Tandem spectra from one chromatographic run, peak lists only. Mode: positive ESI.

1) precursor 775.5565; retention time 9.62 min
strong (>30%): 99.082 117.092 157.122 175.134 184.074 233.176 389.254 447.296 505.338 563.380 621.427
medium (5-30%): 115.077 157.105 176.138 186.127 313.200 331.210 390.257 445.284 448.302 506.344 564.381 603.408 622.435 679.469 680.465 737.512 773.521

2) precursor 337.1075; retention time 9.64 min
strong (>30%): 337.109
weak (<5%): 83.084 95.085

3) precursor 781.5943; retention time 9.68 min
strong (>30%): 117.092 175.134 184.075 186.126 389.253 447.297 505.340 563.383 621.424 679.470
medium (5-30%): 87.046 99.082 108.086 115.076 157.105 157.123 215.147 233.177 291.221 331.212 390.255 445.281 448.300 506.342 564.382 622.425 680.470 737.511

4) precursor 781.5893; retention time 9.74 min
strong (>30%): 117.092 175.134 184.075 447.294 505.338
medium (5-30%): 87.046 99.081 108.088 115.076 157.106 157.122 186.126 233.175 244.166 313.200 331.211 387.241 389.253 390.257 445.282 448.301 561.368 563.380 621.421 622.435 679.469 680.476 737.508

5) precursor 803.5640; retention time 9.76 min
strong (>30%): 803.566
medium (5-30%): 99.081 117.092 175.134 233.174 351.225 380.250 389.255 409.271 438.293 438.794 447.298 467.310 467.815 496.334 496.836 505.343 525.356 525.860 554.382 554.879 563.380 583.398 612.425 621.425 679.466 737.505 795.550

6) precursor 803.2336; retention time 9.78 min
strong (>30%): 803.233
medium (5-30%): 117.092 157.123 175.133 215.149 233.174 355.031 380.250 389.253 409.271 409.769 438.289 447.296 467.313 467.813 496.331 496.839 505.342 525.357 525.859 554.376 554.883 563.382 583.398 621.424 679.465 737.506 795.557

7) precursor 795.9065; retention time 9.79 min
strong (>30%): 99.081 115.078 117.092 157.106 157.121 175.134 233.177 389.255 409.268 438.292 447.298 467.313 467.814 496.338 505.337 525.355 554.380 563.383 621.422 737.510
medium (5-30%): 186.125 313.199 331.216 351.227 380.248 525.862 583.900 679.467

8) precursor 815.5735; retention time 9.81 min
strong (>30%): 815.571
medium (5-30%): 117.093 175.135 447.296 505.340 563.382 621.429
weak (<5%): 81.033 115.077 157.107 157.122 184.074 186.125 215.148 233.178 244.168 273.190 331.209 389.252 448.300 622.427 634.583 635.583 679.468 680.469 737.503 738.514 795.553

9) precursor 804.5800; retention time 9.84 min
strong (>30%): 117.092 802.898
medium (5-30%): 99.081 115.076 157.106 157.123 175.134 186.125 233.178 313.201 380.247 389.254 409.271 438.292 447.296 467.315 496.335 505.339 525.356 554.378 563.382 583.404 621.424 622.425 679.467 737.513 738.516 795.552

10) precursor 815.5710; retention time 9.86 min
strong (>30%): 815.571
medium (5-30%): 117.092 389.253 447.296 505.338 563.380 621.421 679.467
weak (<5%): 99.081 115.076 157.106 157.120 175.134 186.126 215.147 233.176 313.202 331.211 371.243 448.301 506.336 564.390 622.430 680.469 737.511 738.512 795.550 796.559

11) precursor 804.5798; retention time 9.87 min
strong (>30%): 117.092 175.134 389.253 447.298 505.340 563.380 621.424 802.898
medium (5-30%): 99.081 115.077 157.105 157.124 186.126 215.147 233.176 313.201 331.212 438.289 448.301 467.314 496.334 525.354 564.385 622.427 679.468 737.509 795.552 796.555

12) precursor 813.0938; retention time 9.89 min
strong (>30%): 115.077 117.092 157.105 157.124 175.134 186.125 215.146 233.177 389.254 447.296 505.338 563.381 621.424 622.427 679.467 680.473 737.505 795.552
medium (5-30%): 99.081 244.167 313.201 331.213 390.255 448.301 506.344 564.387 738.511 796.557

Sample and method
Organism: Homo sapiens
Instrument: maXis
Preparation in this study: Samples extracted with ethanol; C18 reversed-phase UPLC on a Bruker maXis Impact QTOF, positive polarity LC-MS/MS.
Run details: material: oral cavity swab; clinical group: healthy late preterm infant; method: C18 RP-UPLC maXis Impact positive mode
